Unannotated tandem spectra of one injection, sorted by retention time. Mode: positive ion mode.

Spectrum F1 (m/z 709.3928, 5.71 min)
|peak_mz|norm. int.|
|:---|:---|
|140.0672|10|
|365.2253|22|
|385.1560|25|
|402.7439|47|
|505.3583|22|
|570.5168|8|
|597.4803|19|
|620.4246|9|
|691.4188|7|
|705.1432|16|
|705.2380|15|
|705.7849|7|
|705.9776|5|
|709.3898|1000|

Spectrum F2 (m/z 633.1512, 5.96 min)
|peak_mz|norm. int.|
|:---|:---|
|73.0463|36|
|74.0493|38|
|75.0443|37|
|198.1464|45|
|209.0271|15|
|221.1125|12|
|267.9984|18|
|268.9974|110|
|269.9952|13|
|270.0152|9|
|285.0559|26|
|286.0500|45|
|377.1311|14|
|633.1510|1000|

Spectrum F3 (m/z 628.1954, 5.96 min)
|peak_mz|norm. int.|
|:---|:---|
|73.0462|40|
|149.0447|32|
|223.0634|312|
|266.9992|73|
|281.0514|130|
|297.0823|122|
|341.0174|101|
|355.0707|1000|
|355.1620|30|
|356.0702|70|
|371.1018|652|
|372.1024|46|
|429.0893|237|
|445.1206|113|

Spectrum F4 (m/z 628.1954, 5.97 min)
|peak_mz|norm. int.|
|:---|:---|
|73.0468|1000|
|73.0891|42|
|147.0655|132|
|149.0444|59|
|207.0326|438|
|223.0636|331|
|250.9679|38|
|265.0201|50|
|266.9995|799|
|268.0002|55|
|281.0516|553|
|324.9863|40|
|341.0181|219|
|355.0700|367|

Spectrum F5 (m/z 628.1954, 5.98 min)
|peak_mz|norm. int.|
|:---|:---|
|73.0466|73|
|149.0446|31|
|207.0313|20|
|223.0640|297|
|266.9991|71|
|281.0513|139|
|297.0826|111|
|341.0182|98|
|355.0705|1000|
|356.0708|56|
|371.1017|678|
|372.1025|42|
|429.0889|202|
|445.1205|90|

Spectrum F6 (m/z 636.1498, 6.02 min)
|peak_mz|norm. int.|
|:---|:---|
|59.0478|51|
|158.0166|14|
|173.0938|168|
|173.1193|39|
|173.1400|10|
|256.7585|13|
|367.2460|14|
|423.2638|64|
|447.2207|98|
|447.3250|7|
|471.1602|29|
|633.3974|15|
|636.1491|1000|

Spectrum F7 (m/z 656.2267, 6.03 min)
|peak_mz|norm. int.|
|:---|:---|
|45.9947|15|
|46.0645|831|
|223.0650|65|
|371.1017|154|
|373.2698|22|
|414.3452|49|
|445.1212|62|
|601.4298|37|
|622.3033|30|
|637.5497|17|
|637.5941|45|
|652.0724|13|
|653.4725|23|
|656.2245|1000|

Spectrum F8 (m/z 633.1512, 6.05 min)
|peak_mz|norm. int.|
|:---|:---|
|53.9502|25|
|109.8432|28|
|158.9644|221|
|195.0980|98|
|195.1255|26|
|267.9962|72|
|282.0486|147|
|285.0444|77|
|393.2070|116|
|497.2564|118|
|560.0707|24|
|597.1385|67|
|630.1784|41|
|633.1498|1000|

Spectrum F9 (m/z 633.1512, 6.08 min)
|peak_mz|norm. int.|
|:---|:---|
|504.2174|7|
|524.1339|10|
|613.0421|5|
|633.1508|1000|

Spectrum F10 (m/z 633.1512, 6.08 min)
|peak_mz|norm. int.|
|:---|:---|
|46.0701|282|
|61.0472|947|
|61.0768|52|
|124.9353|1000|
|124.9673|133|
|124.9790|100|
|131.0532|967|
|131.1107|101|
|226.0628|421|
|438.6920|77|
|531.3745|136|
|633.1533|814|

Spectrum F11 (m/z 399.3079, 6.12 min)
|peak_mz|norm. int.|
|:---|:---|
|53.4837|50|
|223.8150|74|
|311.2938|1000|
|311.3610|104|

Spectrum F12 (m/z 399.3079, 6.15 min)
|peak_mz|norm. int.|
|:---|:---|
|45.0740|526|
|89.0592|1000|
|196.1423|80|
|217.1048|169|

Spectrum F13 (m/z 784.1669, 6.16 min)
|peak_mz|norm. int.|
|:---|:---|
|183.1491|69|
|301.1417|57|
|343.0199|67|
|343.0591|10|
|393.2980|76|
|394.3015|10|
|413.2646|25|
|450.1381|14|
|461.2107|61|
|461.2592|10|
|480.2812|21|
|644.2947|16|
|647.3453|19|
|784.1661|1000|

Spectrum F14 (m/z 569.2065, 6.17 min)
|peak_mz|norm. int.|
|:---|:---|
|105.9571|278|
|165.0122|101|
|195.0161|414|
|259.0283|573|
|411.2153|169|
|566.2869|126|
|569.2086|1000|

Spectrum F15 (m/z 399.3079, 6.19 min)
|peak_mz|norm. int.|
|:---|:---|
|84.9635|436|
|301.3073|1000|
|301.3442|143|
|301.3720|68|
|399.3066|531|

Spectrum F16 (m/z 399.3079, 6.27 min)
|peak_mz|norm. int.|
|:---|:---|
|87.0429|1000|
|87.0772|54|
|210.9487|28|
|399.3111|627|

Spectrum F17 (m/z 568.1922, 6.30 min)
|peak_mz|norm. int.|
|:---|:---|
|207.0321|100|
|223.0639|269|
|237.0792|642|
|266.9990|166|
|281.0518|947|
|282.0495|76|
|297.0834|106|
|341.0150|85|
|355.0698|1000|
|356.0708|110|
|371.1009|483|
|415.0357|218|
|429.0867|117|
|503.1080|61|

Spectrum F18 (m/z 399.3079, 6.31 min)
|peak_mz|norm. int.|
|:---|:---|
|399.3080|1000|

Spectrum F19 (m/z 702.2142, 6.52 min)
|peak_mz|norm. int.|
|:---|:---|
|73.0461|64|
|149.0447|72|
|221.0842|50|
|223.0636|337|
|267.0004|76|
|281.0516|171|
|297.0828|257|
|341.0177|173|
|355.0706|900|
|371.1023|1000|
|372.1019|70|
|429.0890|721|
|430.0907|53|
|445.1207|397|

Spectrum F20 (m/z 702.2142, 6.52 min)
|peak_mz|norm. int.|
|:---|:---|
|73.0465|860|
|74.0468|52|
|147.0656|169|
|149.0447|66|
|207.0325|319|
|221.0828|52|
|223.0636|345|
|266.9992|1000|
|281.0522|730|
|341.0185|736|
|342.0209|56|
|355.0708|714|
|356.0715|61|
|429.0876|43|

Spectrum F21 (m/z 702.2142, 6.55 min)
|peak_mz|norm. int.|
|:---|:---|
|149.0438|72|
|223.0635|516|
|248.9898|54|
|281.0515|295|
|297.0829|122|
|341.0182|241|
|342.0146|40|
|355.0691|762|
|371.1021|1000|
|372.1021|59|
|429.0887|676|
|445.1194|299|
|503.1080|104|
|503.2980|54|

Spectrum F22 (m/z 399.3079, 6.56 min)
|peak_mz|norm. int.|
|:---|:---|
|41.0375|792|
|247.7482|1000|
|247.8731|173|
|247.9059|73|
|247.9319|79|
|248.0135|47|

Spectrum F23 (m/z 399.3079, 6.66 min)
|peak_mz|norm. int.|
|:---|:---|
|62.8204|254|
|89.7905|128|
|92.9748|188|
|94.2690|529|
|399.3072|1000|

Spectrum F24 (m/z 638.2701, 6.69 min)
|peak_mz|norm. int.|
|:---|:---|
|73.0465|1000|
|83.0476|112|
|122.0127|169|
|179.0014|151|
|193.0180|358|
|207.0348|164|
|208.0305|123|
|223.0611|112|
|223.1062|99|
|253.0191|211|
|266.9981|206|
|270.0333|98|
|281.0519|224|
|355.0677|177|

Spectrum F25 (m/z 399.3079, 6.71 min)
|peak_mz|norm. int.|
|:---|:---|
|399.3056|1000|
|399.3820|30|

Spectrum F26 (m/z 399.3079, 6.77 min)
|peak_mz|norm. int.|
|:---|:---|
|97.9987|122|
|150.0493|235|
|399.3058|1000|

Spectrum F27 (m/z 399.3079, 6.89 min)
|peak_mz|norm. int.|
|:---|:---|
|225.7660|40|
|242.2082|360|
|399.3089|1000|

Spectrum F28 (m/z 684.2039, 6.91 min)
|peak_mz|norm. int.|
|:---|:---|
|73.0468|952|
|73.0715|53|
|147.0660|50|
|207.0316|492|
|221.0858|99|
|223.0647|84|
|223.9312|39|
|266.9995|536|
|281.0508|116|
|341.0183|1000|
|342.0154|144|
|355.0666|102|
|400.9853|57|
|475.0034|43|

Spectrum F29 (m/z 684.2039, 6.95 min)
|peak_mz|norm. int.|
|:---|:---|
|58.0229|56|
|147.0655|177|
|221.0856|183|
|223.0625|47|
|281.0489|103|
|295.1027|65|
|341.0182|80|
|355.0708|530|
|371.0999|74|
|415.0336|75|
|429.0893|1000|
|430.0883|54|
|572.4754|59|
|684.2029|339|

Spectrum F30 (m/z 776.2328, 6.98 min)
|peak_mz|norm. int.|
|:---|:---|
|223.0597|153|
|281.0500|196|
|297.0814|145|
|355.0705|272|
|371.1036|336|
|389.1133|109|
|429.0896|222|
|445.1197|660|
|446.1189|108|
|503.1091|377|
|504.7235|61|
|519.1401|236|
|741.1952|325|
|776.2346|1000|

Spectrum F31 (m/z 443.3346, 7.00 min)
|peak_mz|norm. int.|
|:---|:---|
|227.1667|120|
|256.0780|345|
|443.3387|1000|

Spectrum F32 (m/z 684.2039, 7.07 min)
|peak_mz|norm. int.|
|:---|:---|
|73.0466|1000|
|147.0650|487|
|207.0321|348|
|221.0833|490|
|222.0869|74|
|223.0642|58|
|266.9987|287|
|281.0525|156|
|282.0518|81|
|324.9869|72|
|341.0180|869|
|342.0181|85|
|355.0709|215|
|400.9845|180|

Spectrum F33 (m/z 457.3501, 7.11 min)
|peak_mz|norm. int.|
|:---|:---|
|457.3533|1000|
|457.6548|135|
|457.7951|189|
|457.8396|166|

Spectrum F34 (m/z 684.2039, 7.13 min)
|peak_mz|norm. int.|
|:---|:---|
|60.0442|26|
|73.0465|1000|
|73.0883|27|
|107.9670|39|
|147.0650|479|
|207.0330|263|
|221.0840|428|
|266.9998|194|
|281.0514|301|
|324.9871|111|
|341.0180|810|
|341.0865|28|
|355.0722|132|
|400.9853|182|

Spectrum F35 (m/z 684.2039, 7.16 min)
|peak_mz|norm. int.|
|:---|:---|
|207.0323|54|
|221.0850|617|
|281.0484|131|
|295.1046|53|
|341.0163|362|
|355.0703|526|
|415.0294|59|
|426.9308|36|
|429.0881|1000|
|429.5225|32|
|430.8787|32|
|489.0535|64|
|572.4780|57|
|684.2031|612|

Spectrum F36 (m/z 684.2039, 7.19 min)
|peak_mz|norm. int.|
|:---|:---|
|73.0450|51|
|101.0680|59|
|221.0829|113|
|267.0017|98|
|281.0506|150|
|295.1046|60|
|341.0176|655|
|341.0505|113|
|355.0699|404|
|400.9852|48|
|429.0896|1000|
|430.4342|65|
|445.1118|48|
|684.2014|566|

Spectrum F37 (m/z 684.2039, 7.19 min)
|peak_mz|norm. int.|
|:---|:---|
|73.0466|1000|
|73.0893|29|
|147.0654|196|
|150.0422|73|
|207.0308|263|
|221.0100|40|
|221.0847|216|
|266.9986|352|
|281.0501|203|
|282.0489|91|
|341.0184|432|
|355.0671|271|
|400.9890|79|
|643.2792|41|

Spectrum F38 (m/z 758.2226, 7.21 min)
|peak_mz|norm. int.|
|:---|:---|
|44.0480|68|
|221.0833|233|
|223.0610|118|
|281.0517|832|
|295.0998|139|
|341.0185|136|
|342.0199|69|
|355.0723|179|
|415.0345|126|
|429.0880|668|
|430.0922|122|
|499.9699|74|
|503.1076|880|
|758.2234|1000|

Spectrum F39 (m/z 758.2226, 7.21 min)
|peak_mz|norm. int.|
|:---|:---|
|73.0466|499|
|147.0660|166|
|149.0458|61|
|207.0336|502|
|221.0859|206|
|266.9995|424|
|281.0511|1000|
|324.9841|73|
|326.9663|104|
|341.0195|705|
|343.1183|58|
|355.0686|187|
|415.0334|95|
|416.0378|93|

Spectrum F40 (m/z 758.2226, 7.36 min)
|peak_mz|norm. int.|
|:---|:---|
|73.0459|262|
|147.0648|1000|
|148.0663|89|
|207.0333|343|
|221.0846|528|
|266.9966|84|
|281.0509|899|
|324.9857|98|
|326.9654|143|
|341.0173|642|
|342.0179|178|
|355.0690|143|
|415.0361|396|
|475.0035|89|

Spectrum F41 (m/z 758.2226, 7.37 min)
|peak_mz|norm. int.|
|:---|:---|
|147.0644|56|
|221.0836|211|
|281.0509|1000|
|282.0529|51|
|326.9664|71|
|341.0196|209|
|355.0695|567|
|356.0689|59|
|415.0378|87|
|429.0887|679|
|430.0904|108|
|503.1083|935|
|504.1123|86|
|758.2201|831|

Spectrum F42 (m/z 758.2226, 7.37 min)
|peak_mz|norm. int.|
|:---|:---|
|73.0464|473|
|147.0651|552|
|191.0010|67|
|207.0320|163|
|221.0829|253|
|223.0627|42|
|266.9980|121|
|281.0517|1000|
|324.9837|121|
|326.9668|260|
|341.0191|539|
|355.0699|219|
|415.0360|139|
|429.0856|54|

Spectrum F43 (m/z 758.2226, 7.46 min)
|peak_mz|norm. int.|
|:---|:---|
|103.0931|58|
|221.0823|105|
|281.0487|946|
|295.0999|140|
|306.0477|118|
|341.0191|73|
|355.0698|391|
|356.0725|82|
|369.1180|75|
|429.0916|542|
|430.0912|92|
|503.1091|1000|
|504.1065|59|
|758.2244|735|

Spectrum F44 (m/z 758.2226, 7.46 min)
|peak_mz|norm. int.|
|:---|:---|
|73.0461|492|
|147.0657|220|
|207.0328|68|
|221.0839|485|
|222.0815|102|
|265.0152|61|
|266.9983|90|
|281.0515|1000|
|326.9671|97|
|341.0194|331|
|355.0704|150|
|400.9785|39|
|415.0373|198|
|475.0034|93|

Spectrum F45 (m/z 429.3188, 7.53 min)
|peak_mz|norm. int.|
|:---|:---|
|159.0166|598|
|397.9326|1000|

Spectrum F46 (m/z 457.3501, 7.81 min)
|peak_mz|norm. int.|
|:---|:---|
|64.9767|219|
|65.0192|8|
|175.1716|62|
|275.1065|275|
|298.8904|77|
|457.3548|1000|

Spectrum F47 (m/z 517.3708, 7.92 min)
|peak_mz|norm. int.|
|:---|:---|
|186.2203|109|
|187.2215|21|
|272.1882|24|
|514.2011|7|
|517.3713|1000|

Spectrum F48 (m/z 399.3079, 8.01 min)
|peak_mz|norm. int.|
|:---|:---|
|225.8194|281|
|327.7849|26|
|399.3045|1000|

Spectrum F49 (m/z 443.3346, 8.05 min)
|peak_mz|norm. int.|
|:---|:---|
|441.4797|8|
|443.3358|1000|

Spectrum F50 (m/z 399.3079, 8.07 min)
|peak_mz|norm. int.|
|:---|:---|
|151.8873|949|
|151.9466|41|
|269.2319|102|
|397.3468|294|
|397.4002|36|
|399.3066|1000|

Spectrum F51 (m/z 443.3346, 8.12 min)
|peak_mz|norm. int.|
|:---|:---|
|218.2339|68|
|443.3322|1000|

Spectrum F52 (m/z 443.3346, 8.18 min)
|peak_mz|norm. int.|
|:---|:---|
|443.3367|1000|
|443.4000|25|
|443.4539|24|
|443.7845|37|

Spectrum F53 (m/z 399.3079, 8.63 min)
|peak_mz|norm. int.|
|:---|:---|
|116.0879|159|
|203.0301|140|
|353.2359|142|
|368.1966|293|
|373.1796|23|
|399.3072|1000|

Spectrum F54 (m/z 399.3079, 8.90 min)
|peak_mz|norm. int.|
|:---|:---|
|90.9741|1000|
|90.9896|172|
|91.0190|71|

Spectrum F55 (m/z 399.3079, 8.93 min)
|peak_mz|norm. int.|
|:---|:---|
|155.4814|52|
|399.3058|1000|

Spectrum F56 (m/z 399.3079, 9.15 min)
|peak_mz|norm. int.|
|:---|:---|
|60.2267|585|
|89.3254|182|
|316.4610|1000|

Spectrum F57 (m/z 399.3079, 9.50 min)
|peak_mz|norm. int.|
|:---|:---|
|399.3132|1000|

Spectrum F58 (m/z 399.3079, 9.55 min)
|peak_mz|norm. int.|
|:---|:---|
|48.7027|54|
|80.0684|119|
|253.1396|1000|
|399.3055|115|

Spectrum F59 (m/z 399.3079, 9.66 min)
|peak_mz|norm. int.|
|:---|:---|
|399.2692|797|
|399.3077|1000|
|399.3406|247|
|399.4644|84|

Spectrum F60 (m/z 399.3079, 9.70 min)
|peak_mz|norm. int.|
|:---|:---|
|239.0564|266|
|319.4056|179|
|399.3078|1000|

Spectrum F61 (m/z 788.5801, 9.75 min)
|peak_mz|norm. int.|
|:---|:---|
|59.9321|18|
|60.0440|1000|
|60.0832|32|
|60.0923|17|
|61.0470|32|
|88.0733|60|
|102.0914|724|
|436.1865|15|
|572.4861|17|
|576.5039|16|
|597.4927|30|
|634.9414|22|
|743.3130|20|
|783.7117|15|

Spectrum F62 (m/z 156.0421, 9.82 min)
|peak_mz|norm. int.|
|:---|:---|
|95.2306|1000|

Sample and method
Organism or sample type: Thapsia garganica
Preparation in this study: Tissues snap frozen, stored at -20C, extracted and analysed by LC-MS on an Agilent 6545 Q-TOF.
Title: Thapsia Chemical Defense
